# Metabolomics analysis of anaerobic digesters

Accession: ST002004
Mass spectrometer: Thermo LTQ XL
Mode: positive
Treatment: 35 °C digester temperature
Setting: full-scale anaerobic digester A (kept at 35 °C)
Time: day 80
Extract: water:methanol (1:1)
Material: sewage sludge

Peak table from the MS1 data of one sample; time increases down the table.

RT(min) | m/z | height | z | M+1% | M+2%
0.59 | 59.060 | 1.6e5 | - | - | -
0.59 | 133.027 | 1.6e4 | - | - | -
0.59 | 228.961 | 1.5e4 | - | - | -
0.59 | 361.331 | 1.3e4 | - | - | -
0.59 | 254.153 | 1.0e4 | - | - | -
0.60 | 333.300 | 1.0e5 | 1 | 19 | -
0.60 | 372.274 | 2.4e4 | - | - | -
0.60 | 347.315 | 2.1e4 | - | - | -
0.60 | 267.172 | 1.2e4 | - | - | -
0.60 | 242.143 | 1.1e4 | - | - | -
0.60 | 378.357 | 1.1e4 | - | - | -
0.60 | 480.243 | 1.0e4 | - | - | -
0.60 | 292.905 | 1.0e4 | - | - | -
0.60 | 275.258 | 8.8e3 | - | - | -
0.60 | 105.042 | 8.0e3 | - | - | -
0.60 | 377.180 | 7.6e3 | - | - | -
0.62 | 350.326 | 4.6e4 | 1 | 18 | -
0.62 | 408.368 | 2.9e4 | 1 | 25 | -
0.62 | 308.170 | 2.9e4 | 1 | 20 | -
0.62 | 391.341 | 2.5e4 | 1 | 19 | -
0.62 | 364.342 | 2.0e4 | - | - | -
0.62 | 310.241 | 2.0e4 | - | - | -
0.62 | 296.225 | 1.8e4 | - | - | -
0.62 | 422.384 | 1.8e4 | - | - | -
0.62 | 394.207 | 1.6e4 | - | - | -
0.62 | 227.128 | 1.5e4 | - | - | -
0.62 | 322.186 | 8.8e3 | - | - | -
0.62 | 64.015 | 8.3e3 | - | - | -
0.62 | 408.931 | 7.9e3 | - | - | -
0.64 | 466.409 | 2.3e4 | 1 | 35 | -
0.64 | 480.425 | 2.0e4 | - | - | -
0.64 | 291.143 | 1.8e4 | - | - | -
0.64 | 151.096 | 1.7e4 | - | - | -
0.64 | 245.988 | 1.1e4 | - | - | -
0.64 | 540.533 | 1.1e4 | - | - | -
0.65 | 59.060 | 1.8e5 | - | - | -
0.65 | 336.311 | 3.2e4 | - | - | -
0.65 | 319.284 | 2.4e4 | - | - | -
0.65 | 249.205 | 1.4e4 | - | - | -
0.67 | 64.015 | 2.9e5 | - | - | -
0.67 | 432.237 | 1.5e5 | 1 | 22 | -
0.67 | 415.211 | 1.3e5 | 1 | 22 | -
0.67 | 357.311 | 3.3e4 | 1 | 21 | -
0.67 | 276.180 | 1.9e4 | - | - | -
0.67 | 377.326 | 1.6e4 | - | - | -
0.67 | 291.216 | 1.5e4 | - | - | -
0.67 | 538.467 | 1.4e4 | - | - | -
0.67 | 233.174 | 1.3e4 | - | - | -
0.67 | 228.232 | 1.2e4 | - | - | -
0.67 | 293.195 | 9.8e3 | - | - | -
0.67 | 279.179 | 7.5e3 | - | - | -
0.68 | 445.233 | 2.5e4 | 1 | 23 | -
0.68 | 474.248 | 2.2e4 | 1 | 48 | -
0.68 | 524.451 | 2.0e4 | - | - | -
0.68 | 425.136 | 1.8e4 | - | - | -
0.68 | 216.159 | 1.5e4 | - | - | -
0.68 | 235.154 | 1.5e4 | - | - | -
0.68 | 351.249 | 1.4e4 | - | - | -
0.68 | 596.508 | 1.3e4 | - | - | -
0.68 | 502.278 | 1.2e4 | 1 | 48 | -
0.68 | 209.153 | 1.1e4 | - | - | -
0.68 | 264.180 | 9.7e3 | - | - | -
0.68 | 293.104 | 9.1e3 | - | - | -
0.68 | 369.170 | 8.8e3 | - | - | -
0.68 | 81.044 | 7.7e3 | - | - | -
0.70 | 144.982 | 5.8e4 | - | - | -
0.70 | 380.336 | 2.9e4 | - | - | -
0.70 | 394.352 | 2.6e4 | 1 | 24 | -
0.70 | 366.285 | 1.8e4 | - | - | -
0.70 | 363.310 | 1.7e4 | - | - | -
0.70 | 654.550 | 1.1e4 | - | - | -
0.70 | 334.222 | 1.0e4 | - | - | -
0.71 | 64.015 | 3.3e5 | - | - | -
0.71 | 258.242 | 1.1e5 | - | - | -
0.71 | 228.195 | 5.3e4 | - | - | -
0.71 | 584.560 | 3.3e4 | - | - | -
0.71 | 570.544 | 2.6e4 | - | - | -
0.71 | 424.326 | 2.5e4 | - | - | -
0.71 | 322.222 | 1.5e4 | - | - | -
0.71 | 409.290 | 1.3e4 | - | - | -
0.71 | 582.492 | 1.2e4 | - | - | -
0.71 | 278.117 | 1.1e4 | - | - | -
0.71 | 235.190 | 1.0e4 | - | - | -
0.71 | 253.162 | 8.2e3 | - | - | -
0.73 | 237.102 | 2.3e4 | - | - | -
0.73 | 452.394 | 2.3e4 | 1 | 27 | -
0.73 | 214.180 | 1.4e4 | - | - | -
0.73 | 279.216 | 1.3e4 | - | - | -
0.73 | 556.529 | 1.0e4 | - | - | -
0.73 | 221.174 | 9.4e3 | - | - | -
0.73 | 459.351 | 8.7e3 | - | - | -
0.74 | 207.159 | 1.3e5 | 1 | 5 | -
0.74 | 231.159 | 7.7e4 | - | - | -
0.74 | 142.016 | 2.9e4 | - | - | -
0.74 | 224.185 | 2.7e4 | - | - | -
0.74 | 243.170 | 2.6e4 | - | - | -
0.74 | 380.264 | 1.1e4 | - | - | -
0.74 | 276.195 | 9.1e3 | - | - | -
0.74 | 269.193 | 8.8e3 | - | - | -
0.74 | 371.299 | 8.8e3 | - | - | -
0.74 | 255.177 | 8.4e3 | - | - | -
0.76 | 324.238 | 9.5e4 | 1 | 14 | -
0.76 | 498.363 | 7.1e4 | - | - | -
0.76 | 159.043 | 6.7e4 | - | - | -
0.76 | 438.378 | 4.9e4 | 1 | 23 | -
0.76 | 249.169 | 4.7e4 | - | - | -
0.76 | 191.127 | 3.5e4 | - | - | -
0.76 | 482.368 | 2.2e4 | - | - | -
0.76 | 208.154 | 2.2e4 | - | - | -
0.76 | 266.196 | 1.8e4 | - | - | -
0.76 | 510.435 | 1.6e4 | - | - | -
0.76 | 227.164 | 1.6e4 | - | - | -
0.76 | 568.477 | 1.5e4 | - | - | -
0.76 | 271.151 | 1.4e4 | - | - | -
0.76 | 173.117 | 1.3e4 | - | - | -
0.76 | 241.162 | 7.5e3 | - | - | -
0.77 | 144.982 | 1.6e5 | - | - | -
0.77 | 382.280 | 8.8e4 | 1 | 18 | -
0.77 | 440.321 | 6.7e4 | 1 | 22 | -
0.77 | 146.980 | 4.7e4 | - | - | -
0.77 | 424.363 | 4.5e4 | - | - | -
0.77 | 115.075 | 2.5e4 | - | - | -
0.77 | 656.494 | 2.1e4 | - | - | -
0.77 | 289.201 | 2.1e4 | - | - | -
0.77 | 329.193 | 1.6e4 | - | - | -
0.77 | 557.407 | 1.2e4 | - | - | -
0.77 | 626.519 | 9.1e3 | - | - | -
0.79 | 193.143 | 1.3e5 | - | - | -
0.79 | 273.167 | 7.5e4 | - | - | -
0.79 | 482.404 | 6.0e4 | - | - | -
0.79 | 468.389 | 3.9e4 | - | - | -
0.79 | 502.373 | 3.6e4 | 1 | 25 | -
0.79 | 496.420 | 3.0e4 | - | - | -
0.79 | 598.451 | 2.6e4 | - | - | -
0.80 | 331.209 | 8.3e4 | - | - | -
0.80 | 287.116 | 7.4e4 | - | - | -
0.80 | 324.070 | 4.7e4 | - | - | -
0.80 | 526.430 | 4.6e4 | - | - | -
0.80 | 512.414 | 4.6e4 | - | - | -
0.80 | 673.492 | 4.1e4 | - | - | -
0.80 | 295.227 | 3.9e4 | - | - | -
0.80 | 295.211 | 3.5e4 | - | - | -
0.80 | 614.483 | 2.8e4 | - | - | -
0.80 | 540.446 | 2.3e4 | - | - | -
0.82 | 272.258 | 1.8e5 | 1 | 16 | -
0.82 | 556.404 | 9.8e4 | 2 | 43 | -
0.82 | 527.383 | 8.5e4 | 2 | 48 | -
0.82 | 643.467 | 7.6e4 | - | - | -
0.82 | 284.221 | 6.6e4 | - | - | -
0.82 | 288.253 | 5.5e4 | - | - | -
0.82 | 244.191 | 5.4e4 | - | - | -
0.82 | 672.488 | 4.3e4 | - | - | -
0.82 | 400.290 | 3.8e4 | - | - | -
0.82 | 458.331 | 3.6e4 | - | - | -
0.82 | 114.091 | 3.3e4 | - | - | -
0.82 | 516.374 | 3.2e4 | - | - | -
0.82 | 444.316 | 2.6e4 | - | - | -
0.82 | 289.162 | 2.1e4 | - | - | -
0.82 | 342.248 | 1.9e4 | - | - | -
0.82 | 303.253 | 1.8e4 | - | - | -
0.82 | 646.453 | 1.7e4 | - | - | -
0.82 | 66.149 | 1.7e4 | - | - | -
0.82 | 566.401 | 1.5e4 | - | - | -
0.82 | 438.305 | 1.1e4 | - | - | -
0.82 | 368.264 | 9.7e3 | - | - | -
0.83 | 258.242 | 1.9e5 | 1 | 16 | -
0.83 | 300.289 | 9.2e4 | - | - | -
0.83 | 614.446 | 7.5e4 | 2 | 51 | -
0.83 | 585.425 | 5.5e4 | 2 | 84 | -
0.83 | 372.223 | 2.5e4 | - | - | -
0.83 | 660.470 | 1.8e4 | - | - | -
0.83 | 308.095 | 1.6e4 | - | - | -
0.83 | 194.689 | 1.2e4 | - | - | -
0.85 | 406.202 | 2.1e5 | 1 | 23 | -
0.85 | 304.299 | 3.4e4 | - | - | -
0.85 | 118.086 | 2.7e4 | - | - | -
0.86 | 123.091 | 7.3e4 | - | - | -
0.86 | 287.116 | 3.7e4 | - | - | -
0.86 | 165.109 | 1.8e4 | - | - | -
0.86 | 268.097 | 1.4e4 | - | - | -
0.86 | 316.211 | 1.2e4 | - | - | -
0.88 | 101.071 | 3.4e4 | - | - | -
0.88 | 358.368 | 2.7e4 | - | - | -
0.88 | 246.206 | 1.1e4 | - | - | -
0.89 | 124.086 | 2.2e4 | - | - | -
0.89 | 416.285 | 1.1e4 | - | - | -
0.91 | 330.336 | 2.8e4 | 1 | 27 | -
0.91 | 328.321 | 1.6e4 | - | - | -
0.91 | 356.352 | 1.5e4 | - | - | -
0.92 | 227.175 | 1.8e4 | - | - | -
0.92 | 192.141 | 7.6e3 | - | - | -
0.94 | 334.295 | 1.6e4 | - | - | -
0.95 | 302.305 | 3.9e4 | - | - | -
0.95 | 165.113 | 1.5e4 | - | - | -
0.97 | 74.096 | 7.9e4 | - | - | -
0.98 | 88.063 | 2.0e4 | - | - | -
0.98 | 372.347 | 1.1e4 | - | - | -
1.00 | 303.308 | 9.1e3 | - | - | -
1.00 | 370.331 | 7.8e3 | - | - | -
1.01 | 165.113 | 2.0e4 | - | - | -
1.01 | 82.052 | 9.3e3 | - | - | -
1.03 | 179.040 | 2.8e5 | - | - | -
1.03 | 177.043 | 2.6e5 | - | - | -
1.03 | 717.061 | 1.1e5 | - | - | -
1.03 | 285.046 | 6.9e4 | - | - | -
1.03 | 342.044 | 2.7e4 | - | - | -
1.03 | 232.043 | 2.4e4 | - | - | -
1.03 | 287.116 | 2.4e4 | - | - | -
1.03 | 721.055 | 1.6e4 | - | - | -
1.03 | 230.046 | 1.3e4 | - | - | -
1.03 | 234.040 | 9.9e3 | - | - | -
1.03 | 231.159 | 9.1e3 | - | - | -
1.03 | 105.090 | 9.0e3 | - | - | -
1.03 | 196.067 | 8.5e3 | - | - | -
1.03 | 500.378 | 8.2e3 | - | - | -
1.04 | 713.067 | 2.6e5 | - | - | -
1.04 | 181.037 | 5.9e4 | - | - | -
1.04 | 719.058 | 4.3e4 | - | - | -
1.04 | 283.049 | 4.3e4 | - | - | -
1.04 | 707.075 | 2.7e4 | - | - | -
1.04 | 716.060 | 8.9e3 | - | - | -
1.04 | 389.250 | 8.4e3 | - | - | -
1.04 | 607.031 | 7.6e3 | - | - | -
1.06 | 88.075 | 1.3e5 | - | - | -
1.07 | 207.159 | 1.7e4 | - | - | -
1.09 | 459.350 | 1.2e4 | - | - | -
1.09 | 344.041 | 1.0e4 | - | - | -
1.09 | 168.068 | 8.5e3 | - | - | -
1.10 | 287.116 | 1.7e4 | - | - | -
1.12 | 130.158 | 3.8e4 | - | - | -
1.12 | 122.096 | 8.0e3 | - | - | -
1.15 | 114.091 | 2.0e4 | - | - | -
1.17 | 59.060 | 3.3e5 | - | - | -
1.17 | 64.015 | 1.6e5 | - | - | -
1.17 | 285.032 | 1.1e4 | - | - | -
1.18 | 243.097 | 1.1e4 | - | - | -
1.20 | 328.196 | 8.0e3 | - | - | -
1.21 | 217.104 | 3.5e4 | - | - | -
1.21 | 79.029 | 8.8e3 | - | - | -
1.23 | 199.180 | 9.6e3 | - | - | -
1.24 | 101.071 | 1.4e4 | - | - | -
1.26 | 122.096 | 9.4e3 | - | - | -
1.27 | 127.050 | 9.5e3 | - | - | -
1.29 | 438.378 | 1.8e4 | - | - | -
1.30 | 716.060 | 9.7e3 | - | - | -
1.32 | 101.071 | 1.5e4 | - | - | -
1.32 | 124.087 | 9.7e3 | - | - | -
1.33 | 287.116 | 1.3e4 | - | - | -
1.33 | 354.285 | 8.2e3 | - | - | -
1.35 | 166.107 | 1.2e4 | - | - | -
1.38 | 658.051 | 7.7e3 | - | - | -
1.41 | 709.072 | 1.1e5 | 1 | 7 | -
1.41 | 340.047 | 7.3e4 | - | - | -
1.41 | 114.091 | 1.5e4 | - | - | -
1.41 | 452.394 | 1.1e4 | - | - | -
1.41 | 553.058 | 8.6e3 | - | - | -
1.42 | 215.089 | 2.1e4 | - | - | -
1.44 | 168.122 | 3.9e4 | - | - | -
1.44 | 394.352 | 1.1e4 | - | - | -
1.44 | 397.294 | 1.0e4 | - | - | -
1.44 | 391.284 | 8.0e3 | - | - | -
1.45 | 194.070 | 1.2e4 | - | - | -
1.45 | 712.066 | 1.2e4 | - | - | -
1.45 | 81.044 | 9.6e3 | - | - | -
1.45 | 141.066 | 8.1e3 | - | - | -
1.47 | 175.096 | 7.8e4 | 1 | 8 | -
1.47 | 151.096 | 7.7e4 | 1 | 7 | -
1.47 | 196.126 | 2.1e4 | - | - | -
1.48 | 287.028 | 8.6e3 | - | - | -
1.48 | 165.113 | 8.2e3 | - | - | -
1.50 | 546.399 | 1.0e4 | - | - | -
1.51 | 193.107 | 1.9e4 | - | - | -
1.51 | 344.041 | 9.5e3 | - | - | -
1.53 | 210.133 | 5.6e4 | - | - | -
1.54 | 71.037 | 1.2e4 | - | - | -
1.57 | 83.060 | 5.9e4 | - | - | -
1.57 | 287.116 | 1.4e4 | - | - | -
1.59 | 212.149 | 5.1e4 | - | - | -
1.59 | 173.078 | 1.0e4 | - | - | -
1.59 | 81.987 | 8.9e3 | - | - | -
1.61 | 159.043 | 3.4e4 | - | - | -
1.61 | 496.420 | 1.1e4 | - | - | -
1.61 | 81.044 | 8.6e3 | - | - | -
1.62 | 74.096 | 7.0e4 | - | - | -
1.62 | 503.376 | 9.7e3 | - | - | -
1.64 | 64.015 | 1.9e5 | - | - | -
1.64 | 60.044 | 1.9e5 | - | - | -
1.64 | 285.031 | 7.6e3 | - | - | -
1.65 | 208.117 | 7.7e3 | - | - | -
1.67 | 79.989 | 1.9e5 | - | - | -
1.68 | 88.063 | 1.5e4 | - | - | -
1.68 | 424.363 | 1.1e4 | - | - | -
1.73 | 195.122 | 2.5e5 | - | - | -
1.74 | 79.989 | 2.0e5 | - | - | -
1.74 | 101.071 | 1.0e4 | - | - | -
1.74 | 105.042 | 9.7e3 | - | - | -
1.74 | 196.067 | 9.4e3 | - | - | -
1.77 | 408.367 | 8.4e3 | - | - | -
1.79 | 59.060 | 2.6e5 | - | - | -
1.79 | 60.044 | 2.0e5 | - | - | -
1.79 | 198.185 | 3.9e4 | - | - | -
1.80 | 397.294 | 8.3e3 | - | - | -
1.85 | 59.060 | 2.5e5 | - | - | -
1.85 | 64.015 | 2.3e5 | - | - | -
1.86 | 711.069 | 2.3e5 | - | - | -
1.86 | 715.063 | 2.0e5 | - | - | -
1.86 | 338.050 | 9.6e4 | - | - | -
1.86 | 287.043 | 5.1e4 | - | - | -
1.86 | 336.053 | 5.1e4 | - | - | -
1.86 | 714.064 | 1.7e4 | - | - | -
1.86 | 289.041 | 1.6e4 | - | - | -
1.86 | 71.037 | 1.3e4 | - | - | -
1.86 | 79.029 | 8.1e3 | - | - | -
1.88 | 59.060 | 2.5e5 | - | - | -
1.89 | 164.110 | 1.3e5 | 1 | 8 | -
1.89 | 123.091 | 3.2e4 | - | - | -
1.89 | 482.404 | 1.6e4 | - | - | -
1.89 | 163.132 | 9.0e3 | - | - | -
1.89 | 105.090 | 8.7e3 | - | - | -
1.91 | 60.044 | 2.2e5 | - | - | -
1.91 | 82.052 | 1.0e4 | - | - | -
1.91 | 81.044 | 9.2e3 | - | - | -
1.92 | 59.060 | 2.7e5 | - | - | -
1.92 | 122.096 | 1.0e4 | - | - | -
1.94 | 64.015 | 2.6e5 | - | - | -
1.94 | 306.263 | 2.2e4 | - | - | -
1.95 | 287.116 | 1.3e4 | - | - | -
1.97 | 79.989 | 2.5e5 | - | - | -
1.97 | 81.987 | 1.7e4 | - | - | -
1.98 | 240.152 | 1.4e4 | - | - | -
1.98 | 394.352 | 1.4e4 | - | - | -
2.00 | 114.091 | 1.6e4 | - | - | -
2.00 | 468.388 | 1.1e4 | - | - | -
2.08 | 59.060 | 2.7e5 | - | - | -
2.08 | 64.015 | 2.6e5 | - | - | -
2.08 | 79.989 | 2.6e5 | - | - | -
2.08 | 60.044 | 2.2e5 | - | - | -
2.08 | 177.043 | 1.5e5 | - | - | -
2.12 | 266.124 | 2.1e4 | - | - | -
2.12 | 240.152 | 1.1e4 | - | - | -
2.12 | 124.087 | 1.1e4 | - | - | -
2.12 | 731.998 | 9.8e3 | - | - | -
2.14 | 242.284 | 2.2e4 | - | - | -
2.15 | 60.044 | 2.3e5 | - | - | -
2.15 | 324.069 | 9.0e3 | - | - | -
2.15 | 206.900 | 7.8e3 | - | - | -
2.17 | 710.070 | 8.3e3 | - | - | -
2.18 | 79.989 | 2.3e5 | - | - | -
2.18 | 287.116 | 1.4e4 | - | - | -
2.18 | 459.350 | 7.9e3 | - | - | -
2.20 | 114.091 | 1.3e4 | - | - | -
2.23 | 239.148 | 1.5e5 | - | - | -
2.24 | 64.015 | 1.9e5 | - | - | -
2.24 | 254.159 | 5.0e4 | - | - | -
2.26 | 59.060 | 2.6e5 | - | - | -
2.26 | 177.043 | 1.1e5 | - | - | -
2.26 | 256.175 | 7.6e4 | - | - | -
2.26 | 344.041 | 7.5e3 | - | - | -
2.30 | 219.122 | 3.7e4 | - | - | -
2.30 | 232.043 | 2.1e4 | - | - | -
2.30 | 318.300 | 1.3e4 | - | - | -
2.30 | 257.178 | 1.0e4 | - | - | -
2.30 | 391.284 | 8.6e3 | - | - | -
2.32 | 377.326 | 8.7e3 | - | - | -
2.33 | 305.156 | 1.4e4 | - | - | -
2.33 | 415.324 | 1.0e4 | - | - | -
2.33 | 199.180 | 8.9e3 | - | - | -
2.36 | 59.060 | 2.4e5 | - | - | -
2.36 | 526.430 | 1.3e4 | - | - | -
2.36 | 301.205 | 1.2e4 | - | - | -
2.36 | 378.321 | 1.1e4 | - | - | -
2.36 | 95.060 | 7.6e3 | - | - | -
2.38 | 261.130 | 3.3e4 | - | - | -
2.39 | 83.060 | 3.0e4 | - | - | -
2.41 | 259.115 | 2.2e4 | - | - | -
2.47 | 512.414 | 8.5e3 | - | - | -
2.49 | 81.044 | 1.1e4 | - | - | -
2.50 | 114.091 | 1.1e4 | - | - | -
2.52 | 88.075 | 2.0e5 | - | - | -
2.58 | 137.045 | 2.4e5 | - | - | -
2.58 | 88.075 | 2.3e5 | - | - | -
2.58 | 264.101 | 9.1e3 | - | - | -
2.61 | 79.989 | 2.4e5 | 1 | 2 | 4
2.63 | 136.061 | 1.7e5 | - | - | -
2.63 | 214.016 | 2.4e4 | - | - | -
2.63 | 181.027 | 2.2e4 | - | - | -
2.64 | 252.101 | 9.1e3 | - | - | -
2.66 | 133.027 | 1.0e4 | - | - | -
2.67 | 267.046 | 9.7e3 | - | - | -
2.69 | 64.015 | 2.6e5 | - | - | -
2.69 | 60.044 | 2.4e5 | - | - | -
2.69 | 252.102 | 1.8e4 | - | - | -
2.69 | 111.066 | 1.1e4 | - | - | -
2.72 | 79.989 | 3.3e5 | - | - | -
2.73 | 101.070 | 2.0e4 | - | - | -
2.73 | 182.949 | 8.8e3 | - | - | -
2.75 | 268.098 | 9.7e3 | - | - | -
2.75 | 171.043 | 9.5e3 | - | - | -
2.77 | 136.061 | 2.9e5 | - | - | -
2.77 | 59.060 | 1.5e5 | - | - | -
